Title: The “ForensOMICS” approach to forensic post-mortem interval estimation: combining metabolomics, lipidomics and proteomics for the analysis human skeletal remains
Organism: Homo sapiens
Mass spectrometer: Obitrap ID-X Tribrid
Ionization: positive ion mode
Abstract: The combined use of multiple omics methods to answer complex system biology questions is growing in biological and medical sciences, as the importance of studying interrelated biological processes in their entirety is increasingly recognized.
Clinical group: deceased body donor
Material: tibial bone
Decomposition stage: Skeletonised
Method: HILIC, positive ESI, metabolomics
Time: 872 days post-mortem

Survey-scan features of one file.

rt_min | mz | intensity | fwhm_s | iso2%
3.00 | 229.1906 | 4.3e5 | 5 | -
3.00 | 216.1015 | 2.0e5 | 5 | -
3.00 | 371.2543 | 1.2e5 | 5 | -
3.00 | 237.1481 | 1.1e5 | 6 | -
3.00 | 214.1226 | 1.1e5 | 5 | -
3.00 | 684.4289 | 7.6e4 | 6 | -
3.01 | 127.0862 | 4.7e5 | 2 | -
3.01 | 273.2168 | 2.9e5 | 5 | -
3.01 | 214.1182 | 1.4e5 | 4 | -
3.01 | 225.1230 | 1.0e5 | 4 | -
3.01 | 197.1281 | 9.9e4 | 6 | -
3.02 | 103.0863 | 4.4e5 | 2 | -
3.02 | 350.2437 | 7.3e4 | 5 | -
3.03 | 159.1125 | 3.2e5 | 5 | -
3.03 | 129.1383 | 1.0e5 | 4 | -
3.03 | 299.1709 | 7.2e4 | 3 | -
3.03 | 418.2645 | 5.9e4 | 3 | -
3.03 | 275.1748 | 5.4e4 | 6 | -
3.04 | 126.0546 | 6.3e5 | 3 | -
3.04 | 202.1798 | 4.9e5 | 6 | -
3.04 | 167.0787 | 2.0e5 | 3 | -
3.04 | 239.1750 | 1.5e5 | 7 | -
3.04 | 300.2527 | 1.3e5 | 4 | -
3.04 | 363.2641 | 1.1e5 | 5 | -
3.04 | 396.2742 | 7.5e4 | 18 | -
3.04 | 323.1321 | 7.3e4 | 4 | -
3.04 | 383.2906 | 6.1e4 | 17 | -
3.05 | 284.1236 | 6.4e4 | 6 | -
3.05 | 367.1977 | 5.4e4 | 10 | -
3.06 | 703.5740 | 4.9e5 | 4 | -
3.06 | 371.3269 | 4.8e5 | 4 | -
3.06 | 288.2527 | 2.7e5 | 5 | -
3.06 | 173.4602 | 2.3e5 | 5 | -
3.06 | 309.2055 | 1.8e5 | 13 | -
3.06 | 513.3528 | 1.7e5 | 11 | -
3.06 | 535.9011 | 1.6e5 | 5 | -
3.06 | 478.9744 | 1.6e5 | 3 | -
3.06 | 385.2200 | 1.5e5 | 13 | -
3.06 | 699.4398 | 1.2e5 | 4 | -
3.06 | 301.2479 | 1.1e5 | 3 | -
3.06 | 800.0587 | 1.1e5 | 3 | -
3.06 | 225.1593 | 1.1e5 | 5 | -
3.06 | 413.2394 | 1.1e5 | 3 | -
3.06 | 727.0240 | 1.0e5 | 3 | -
3.06 | 534.0521 | 1.0e5 | 5 | -
3.06 | 397.2696 | 8.9e4 | 3 | -
3.06 | 684.7639 | 8.7e4 | 5 | -
3.06 | 182.0808 | 7.7e4 | 7 | -
3.06 | 245.1491 | 7.7e4 | 6 | -
3.06 | 425.3114 | 7.3e4 | 10 | -
3.06 | 515.2822 | 7.2e4 | 3 | -
3.06 | 279.1585 | 6.5e4 | 33 | -
3.06 | 583.4088 | 5.8e4 | 4 | -
3.06 | 327.2160 | 5.6e4 | 14 | -
3.07 | 236.1640 | 2.8e5 | 3 | -
3.07 | 243.1697 | 1.5e5 | 5 | -
3.07 | 156.1128 | 1.1e5 | 4 | -
3.07 | 248.1640 | 9.9e4 | 7 | -
3.07 | 420.2216 | 8.1e4 | 3 | -
3.07 | 449.2004 | 7.6e4 | 6 | -
3.07 | 340.2592 | 7.2e4 | 3 | -
3.07 | 449.2393 | 6.1e4 | 3 | -
3.07 | 902.1256 | 6.0e4 | 3 | -
3.08 | 133.0315 | 4.8e5 | 5 | -
3.08 | 295.2262 | 4.5e5 | 8 | -
3.08 | 260.2215 | 1.7e5 | 5 | -
3.08 | 427.2180 | 1.5e5 | 7 | -
3.08 | 353.2431 | 1.5e5 | 5 | -
3.08 | 341.2431 | 1.3e5 | 5 | -
3.08 | 430.3159 | 1.3e5 | 8 | -
3.08 | 158.0808 | 1.3e5 | 6 | -
3.08 | 622.3632 | 1.1e5 | 6 | -
3.08 | 680.4786 | 1.0e5 | 28 | -
3.08 | 173.0239 | 9.3e4 | 3 | -
3.08 | 411.2852 | 8.8e4 | 6 | -
3.08 | 230.2110 | 7.7e4 | 7 | -
3.08 | 663.4530 | 7.5e4 | 15 | -
3.08 | 193.0968 | 7.4e4 | 3 | -
3.08 | 666.3894 | 7.2e4 | 6 | -
3.08 | 296.2575 | 7.1e4 | 5 | -
3.08 | 355.1976 | 7.1e4 | 4 | -
3.08 | 268.1650 | 6.6e4 | 4 | -
3.08 | 280.0960 | 6.2e4 | 12 | -
3.08 | 172.0965 | 6.1e4 | 9 | -
3.08 | 364.2116 | 6.0e4 | 12 | -
3.08 | 335.2321 | 5.9e4 | 11 | -
3.08 | 105.0366 | 5.9e4 | 3 | -
3.08 | 410.2535 | 5.8e4 | 17 | -
3.08 | 372.2237 | 5.5e4 | 9 | -
3.09 | 343.2589 | 2.1e5 | 6 | -
3.09 | 211.1073 | 9.5e4 | 6 | -
3.09 | 122.0961 | 9.1e4 | 16 | -
3.10 | 151.0420 | 2.3e5 | 5 | -
3.10 | 154.0972 | 8.3e4 | 3 | -
3.11 | 180.1015 | 2.9e5 | 8 | -
3.11 | 167.0812 | 2.1e5 | 5 | -
3.11 | 325.1865 | 1.3e5 | 5 | -
3.11 | 300.1548 | 1.1e5 | 4 | -
3.11 | 197.0375 | 1.0e5 | 3 | -
3.11 | 136.1118 | 9.5e4 | 8 | -
3.11 | 250.1433 | 8.5e4 | 14 | -
3.11 | 149.0706 | 7.5e4 | 14 | -
3.12 | 507.2417 | 4.9e5 | 4 | -
3.12 | 534.3112 | 2.3e5 | 6 | -
3.12 | 241.1906 | 2.1e5 | 5 | -
3.12 | 578.3374 | 1.4e5 | 7 | -
3.12 | 362.2534 | 1.4e5 | 8 | -
3.12 | 396.2491 | 1.3e5 | 3 | -
3.12 | 348.2166 | 1.1e5 | 6 | -
3.12 | 265.1155 | 1.1e5 | 4 | -
3.12 | 502.3734 | 9.0e4 | 6 | -
3.12 | 240.1953 | 7.9e4 | 5 | -
3.12 | 399.2235 | 7.5e4 | 4 | -
3.12 | 452.2779 | 7.0e4 | 7 | -
3.12 | 467.2747 | 6.4e4 | 5 | -
3.12 | 296.1599 | 6.0e4 | 13 | -
3.12 | 710.4154 | 5.8e4 | 5 | -
3.12 | 408.2518 | 5.7e4 | 6 | -
3.12 | 421.2058 | 5.6e4 | 4 | -
3.13 | 161.0917 | 1.6e5 | 4 | -
3.13 | 100.0754 | 9.5e4 | 5 | -
3.13 | 183.0737 | 8.9e4 | 4 | -
3.13 | 529.2233 | 7.8e4 | 4 | -
3.14 | 153.0655 | 9.4e4 | 5 | -
3.14 | 224.1002 | 9.1e4 | 3 | -
3.14 | 201.9753 | 6.2e4 | 6 | -
3.14 | 184.1076 | 6.1e4 | 3 | -
3.14 | 110.0597 | 5.4e4 | 6 | -
3.15 | 446.2593 | 3.8e5 | 5 | -
3.15 | 267.2061 | 3.2e5 | 4 | -
3.15 | 326.2320 | 2.7e5 | 24 | -
3.15 | 490.2852 | 2.5e5 | 5 | -
3.15 | 210.1121 | 1.8e5 | 5 | -
3.15 | 358.2584 | 1.2e5 | 6 | -
3.15 | 149.0627 | 1.1e5 | 3 | -
3.15 | 115.1226 | 1.1e5 | 4 | -
3.15 | 367.2588 | 9.2e4 | 8 | -
3.15 | 351.2276 | 8.7e4 | 8 | -
3.15 | 419.3155 | 8.1e4 | 25 | -
3.15 | 338.1956 | 6.6e4 | 7 | -
3.15 | 307.2009 | 6.6e4 | 3 | -
3.15 | 338.1703 | 5.7e4 | 2 | -
3.16 | 159.0761 | 4.7e5 | 3 | -
3.16 | 306.2058 | 2.5e5 | 5 | -
3.16 | 268.1538 | 2.2e5 | 4 | -
3.16 | 299.1708 | 9.3e4 | 4 | -
3.16 | 181.0580 | 9.2e4 | 4 | -
3.16 | 208.0964 | 9.1e4 | 4 | -
3.16 | 314.2320 | 8.5e4 | 7 | -
3.16 | 430.2644 | 6.8e4 | 8 | -
3.17 | 324.2164 | 6.4e5 | 10 | -
3.17 | 167.1539 | 2.4e5 | 3 | -
3.17 | 196.0964 | 1.8e5 | 4 | -
3.17 | 168.0652 | 1.4e5 | 4 | -
3.17 | 474.2900 | 6.8e4 | 9 | -
3.17 | 222.1484 | 1.7e5 | 5 | -
3.17 | 160.1329 | 1.3e5 | 4 | -
3.17 | 282.2058 | 1.0e5 | 7 | -
3.17 | 292.2113 | 1.0e5 | 7 | -
3.17 | 317.2429 | 8.8e4 | 4 | -
3.17 | 518.3163 | 8.0e4 | 12 | -
3.17 | 496.3035 | 7.5e4 | 6 | -
3.17 | 583.0744 | 6.9e4 | 6 | -
3.17 | 283.2010 | 6.5e4 | 12 | -
3.17 | 102.1274 | 5.9e4 | 13 | -
3.17 | 266.1381 | 5.5e4 | 4 | -
3.17 | 211.1437 | 5.4e4 | 3 | -
3.19 | 402.2332 | 5.1e5 | 6 | -
3.19 | 224.1277 | 1.8e5 | 6 | -
3.19 | 314.1706 | 1.3e5 | 7 | -
3.19 | 534.0512 | 1.3e5 | 5 | -
3.19 | 324.1160 | 1.1e5 | 4 | -
3.19 | 288.1548 | 1.0e5 | 5 | -
3.19 | 128.0703 | 6.8e4 | 6 | -
3.20 | 237.1592 | 2.5e5 | 5 | -
3.20 | 266.1745 | 6.1e4 | 11 | -
3.22 | 748.0341 | 6.1e5 | 4 | -
3.22 | 410.1709 | 4.6e5 | 4 | -
3.22 | 358.2070 | 4.5e5 | 5 | -
3.22 | 667.9796 | 4.0e5 | 4 | -
3.22 | 704.5098 | 4.0e5 | 3 | -
3.22 | 792.0603 | 3.5e5 | 4 | -
3.22 | 340.2115 | 3.2e5 | 7 | -
3.22 | 336.2163 | 2.9e5 | 4 | -
3.22 | 755.5302 | 2.9e5 | 4 | -
3.22 | 813.5711 | 2.8e5 | 4 | -
3.22 | 259.2011 | 2.8e5 | 5 | -
3.22 | 339.2275 | 2.7e5 | 5 | -
3.22 | 777.5428 | 2.1e5 | 3 | -
3.22 | 293.2106 | 2.1e5 | 5 | -
3.22 | 215.1749 | 2.1e5 | 6 | -
3.22 | 341.1807 | 1.7e5 | 4 | -
3.22 | 992.7440 | 1.7e5 | 4 | -
3.22 | 194.1172 | 1.7e5 | 7 | -
3.22 | 857.5973 | 1.6e5 | 3 | -
3.22 | 238.1433 | 1.6e5 | 10 | -
3.22 | 690.4940 | 1.5e5 | 5 | -
3.22 | 592.7526 | 1.5e5 | 3 | -
3.22 | 832.6336 | 1.5e5 | 2 | -
3.22 | 385.2079 | 1.5e5 | 6 | -
3.22 | 607.0941 | 1.5e5 | 2 | -
3.22 | 304.2994 | 1.4e5 | 5 | -
3.22 | 363.1624 | 1.4e5 | 3 | -
3.22 | 879.6106 | 1.4e5 | 2 | -
3.22 | 728.5869 | 1.4e5 | 5 | -
3.22 | 665.9196 | 1.4e5 | 2 | -
3.22 | 772.6130 | 1.3e5 | 5 | -
3.22 | 705.0111 | 1.3e5 | 4 | -
3.22 | 640.5351 | 1.3e5 | 3 | -
3.22 | 328.1497 | 1.3e5 | 4 | -
3.22 | 261.1592 | 1.3e5 | 5 | -
3.22 | 297.2167 | 1.3e5 | 6 | -
3.22 | 387.2379 | 1.3e5 | 13 | -
3.22 | 964.7123 | 1.2e5 | 3 | -
3.22 | 596.5089 | 1.2e5 | 3 | -
3.22 | 563.7367 | 1.2e5 | 3 | -
3.22 | 599.3788 | 1.2e5 | 3 | -
3.22 | 861.6687 | 1.2e5 | 5 | -
3.22 | 821.5688 | 1.2e5 | 6 | -
3.22 | 549.0615 | 1.1e5 | 4 | -
3.22 | 297.2278 | 1.1e5 | 4 | -
3.22 | 920.6856 | 1.1e5 | 5 | -
3.22 | 797.9983 | 1.1e5 | 4 | -
3.22 | 524.7078 | 1.0e5 | 2 | -
3.22 | 553.7244 | 1.0e5 | 10 | -
3.22 | 607.7622 | 9.9e4 | 6 | -
3.22 | 638.9719 | 9.6e4 | 3 | -
3.22 | 370.2588 | 9.3e4 | 12 | -
3.22 | 949.7207 | 9.2e4 | 7 | -
3.22 | 350.1321 | 9.1e4 | 3 | -
3.22 | 788.6081 | 9.0e4 | 7 | -
3.22 | 369.2270 | 8.8e4 | 4 | -
3.22 | 508.4564 | 8.6e4 | 7 | -
3.22 | 512.4145 | 8.5e4 | 5 | -
3.22 | 744.5817 | 8.5e4 | 5 | -
3.22 | 721.5053 | 8.4e4 | 4 | -
3.22 | 568.4772 | 8.3e4 | 5 | -
3.22 | 584.3557 | 8.3e4 | 3 | -
3.22 | 369.2748 | 8.1e4 | 6 | -
3.22 | 480.4252 | 8.0e4 | 8 | -
3.22 | 570.4565 | 7.9e4 | 5 | -
3.22 | 514.3901 | 7.8e4 | 5 | -
3.22 | 594.9452 | 7.7e4 | 4 | -
3.22 | 373.1395 | 7.6e4 | 5 | -
3.22 | 144.1016 | 7.2e4 | 5 | -
3.22 | 902.1252 | 7.1e4 | 12 | -
3.22 | 577.3658 | 6.9e4 | 5 | -
3.22 | 300.2163 | 6.5e4 | 14 | -
3.22 | 468.3889 | 6.5e4 | 13 | -
3.22 | 611.3864 | 6.2e4 | 5 | -
3.22 | 887.6091 | 5.9e4 | 3 | -
3.22 | 540.4466 | 5.8e4 | 5 | -
3.22 | 499.3728 | 5.7e4 | 6 | -
3.22 | 408.2374 | 5.7e4 | 9 | -
3.22 | 622.4396 | 5.7e4 | 8 | -
3.22 | 540.3297 | 5.6e4 | 7 | -
3.22 | 297.1803 | 5.5e4 | 8 | -
3.22 | 685.5646 | 5.5e4 | 10 | -
3.23 | 835.5848 | 2.5e5 | 4 | -
3.23 | 494.8111 | 2.2e5 | 10 | -
3.23 | 128.1431 | 1.9e5 | 5 | -
3.23 | 792.5617 | 1.5e5 | 4 | -
3.23 | 385.2698 | 1.3e5 | 6 | -
3.23 | 483.8777 | 1.1e5 | 3 | -
3.23 | 905.6950 | 1.1e5 | 5 | -
3.23 | 407.1898 | 1.1e5 | 5 | -
3.23 | 123.0471 | 9.8e4 | 3 | -
3.23 | 578.4131 | 9.4e4 | 5 | -
3.23 | 843.5811 | 9.1e4 | 5 | -
3.23 | 427.2303 | 7.6e4 | 21 | -
3.23 | 351.2159 | 7.1e4 | 6 | -
3.23 | 432.1527 | 6.9e4 | 2 | -
3.23 | 656.5295 | 6.8e4 | 7 | -
3.23 | 612.7597 | 6.6e4 | 7 | -
3.23 | 328.1863 | 6.0e4 | 5 | -
3.23 | 251.2000 | 5.5e4 | 26 | -
3.23 | 301.2479 | 5.5e4 | 2 | -
3.24 | 169.0328 | 6.7e4 | 3 | -
3.25 | 425.3109 | 8.7e4 | 16 | -
3.25 | 153.0655 | 5.6e4 | 5 | -
3.25 | 228.2317 | 5.4e4 | 15 | -
3.26 | 250.1158 | 8.8e4 | 5 | -
3.26 | 211.1073 | 7.5e4 | 7 | -
3.26 | 140.0703 | 5.6e4 | 7 | -
3.27 | 147.0761 | 9.2e4 | 4 | -
3.27 | 501.2341 | 5.7e4 | 7 | -
3.28 | 443.2497 | 4.4e5 | 6 | -
3.28 | 214.1182 | 4.3e5 | 5 | -
3.28 | 169.0968 | 4.0e5 | 5 | -
3.28 | 229.1542 | 3.6e5 | 5 | -
3.28 | 129.0656 | 2.8e5 | 5 | -
3.28 | 319.1357 | 2.5e5 | 6 | -
3.28 | 297.1539 | 2.2e5 | 5 | -
3.28 | 344.2428 | 2.1e5 | 24 | -
3.28 | 330.2269 | 1.8e5 | 5 | -
3.28 | 314.1803 | 1.8e5 | 6 | -
3.28 | 201.1593 | 1.5e5 | 4 | -
3.28 | 465.2314 | 1.1e5 | 6 | -
3.28 | 287.2323 | 1.1e5 | 6 | -
3.28 | 312.1547 | 9.9e4 | 7 | -
3.28 | 259.1759 | 9.8e4 | 5 | -
3.28 | 228.1338 | 8.9e4 | 5 | -
3.28 | 173.4578 | 8.3e4 | 10 | -
3.28 | 329.2426 | 7.4e4 | 5 | -
3.28 | 342.2120 | 7.0e4 | 7 | -
3.28 | 498.2555 | 6.7e4 | 6 | -
3.28 | 449.2115 | 6.6e4 | 3 | -
3.29 | 338.1316 | 2.1e5 | 5 | -
3.29 | 281.2218 | 1.7e5 | 4 | -
3.29 | 252.0740 | 1.4e5 | 3 | -
3.29 | 520.2371 | 8.7e4 | 5 | -
3.29 | 196.1077 | 6.7e4 | 5 | -
3.29 | 436.1799 | 6.4e4 | 3 | -
3.29 | 866.0972 | 6.4e4 | 13 | -
3.29 | 232.1902 | 6.3e4 | 12 | -
3.31 | 471.7951 | 1.4e5 | 14 | -
3.32 | 216.1954 | 5.2e5 | 5 | -
3.32 | 225.1593 | 3.3e5 | 5 | -
3.32 | 211.1437 | 3.2e5 | 5 | -
3.32 | 285.2167 | 2.4e5 | 7 | -
3.32 | 319.2010 | 1.3e5 | 5 | -
3.32 | 173.4614 | 9.9e4 | 5 | -
3.32 | 271.2011 | 9.0e4 | 5 | -
3.32 | 333.2629 | 7.4e4 | 5 | -
3.32 | 395.2902 | 7.3e4 | 6 | -
3.32 | 360.2741 | 7.1e4 | 11 | -
3.32 | 269.1855 | 6.9e4 | 6 | -
3.32 | 169.0757 | 6.4e4 | 9 | -
3.32 | 597.7499 | 6.2e4 | 18 | -
3.32 | 414.1982 | 6.0e4 | 5 | -
3.32 | 735.0217 | 5.9e4 | 9 | -
3.33 | 275.1096 | 3.3e5 | 5 | -
3.33 | 166.0860 | 1.1e5 | 5 | -
3.33 | 246.2059 | 1.1e5 | 5 | -
3.33 | 298.1854 | 9.9e4 | 5 | -
3.33 | 196.0965 | 8.9e4 | 7 | -
3.33 | 363.2640 | 8.7e4 | 7 | -
3.33 | 397.2808 | 8.3e4 | 6 | -
3.33 | 495.3159 | 6.9e4 | 6 | -
3.33 | 902.6262 | 5.6e4 | 3 | -
3.33 | 405.1800 | 5.4e4 | 4 | -
3.34 | 253.1277 | 2.2e5 | 5 | -
3.34 | 295.2011 | 1.3e5 | 4 | -
3.34 | 240.2317 | 8.4e4 | 5 | -
3.34 | 578.4125 | 8.2e4 | 6 | -
3.34 | 321.1528 | 7.2e4 | 5 | -
3.34 | 596.3766 | 7.0e4 | 6 | -
3.36 | 158.0809 | 6.4e5 | 5 | -
3.36 | 276.1073 | 6.1e5 | 6 | -
3.36 | 298.0892 | 5.2e5 | 5 | -
3.36 | 186.0757 | 8.4e4 | 6 | -
3.36 | 198.0734 | 7.7e4 | 4 | -
3.36 | 321.1651 | 7.7e4 | 5 | -
3.36 | 573.1892 | 7.0e4 | 3 | -
3.36 | 288.2528 | 6.9e4 | 7 | -
3.37 | 256.1903 | 2.7e5 | 8 | -
3.37 | 258.2059 | 2.1e5 | 6 | -
3.37 | 234.1484 | 1.2e5 | 7 | -
3.37 | 116.0703 | 8.9e4 | 6 | -
3.37 | 270.2058 | 8.3e4 | 20 | -
3.37 | 145.1332 | 5.8e4 | 4 | -
3.37 | 472.2399 | 5.7e4 | 6 | -
3.37 | 156.1128 | 5.4e4 | 4 | -
3.38 | 200.1278 | 6.1e4 | 5 | -
3.38 | 320.1964 | 5.6e4 | 4 | -
3.38 | 231.0835 | 3.5e5 | 5 | -
3.38 | 311.2211 | 2.3e5 | 18 | -
3.38 | 182.0808 | 1.9e5 | 5 | -
3.38 | 142.1224 | 1.6e5 | 4 | -
3.38 | 209.1016 | 9.8e4 | 6 | -
3.38 | 621.7691 | 8.8e4 | 17 | -
3.38 | 636.4448 | 8.2e4 | 19 | -
3.38 | 185.0917 | 7.3e4 | 8 | -
3.38 | 397.2080 | 6.7e4 | 5 | -
3.38 | 254.1593 | 5.9e4 | 5 | -
3.38 | 722.5086 | 5.3e4 | 16 | -
3.40 | 138.0547 | 7.0e4 | 6 | -
3.40 | 406.2061 | 5.9e4 | 3 | -
3.41 | 136.1118 | 2.8e5 | 5 | -
3.42 | 332.2426 | 5.9e5 | 5 | -
3.42 | 102.1275 | 2.3e5 | 6 | -
3.42 | 283.2011 | 2.0e5 | 5 | -
3.42 | 901.6237 | 7.8e4 | 13 | -
3.42 | 146.0808 | 7.1e4 | 11 | -
3.42 | 162.0546 | 6.6e4 | 9 | -
3.42 | 259.0684 | 5.9e4 | 5 | -
3.42 | 194.0809 | 5.9e4 | 5 | -
3.42 | 384.2242 | 5.8e4 | 6 | -
3.42 | 250.1157 | 5.6e4 | 6 | -
3.42 | 228.1338 | 5.4e4 | 5 | -
3.43 | 374.2902 | 9.8e4 | 32 | -
3.45 | 174.0546 | 1.5e5 | 5 | -
3.45 | 231.1699 | 9.4e4 | 5 | -
3.45 | 213.1230 | 7.0e4 | 11 | -
3.45 | 366.2275 | 5.8e4 | 7 | -
3.45 | 139.0862 | 5.6e4 | 6 | -
3.46 | 227.1750 | 1.4e5 | 8 | -
3.46 | 272.1599 | 1.1e5 | 4 | -
3.46 | 328.1498 | 7.0e4 | 6 | -
3.46 | 303.2272 | 7.0e4 | 5 | -
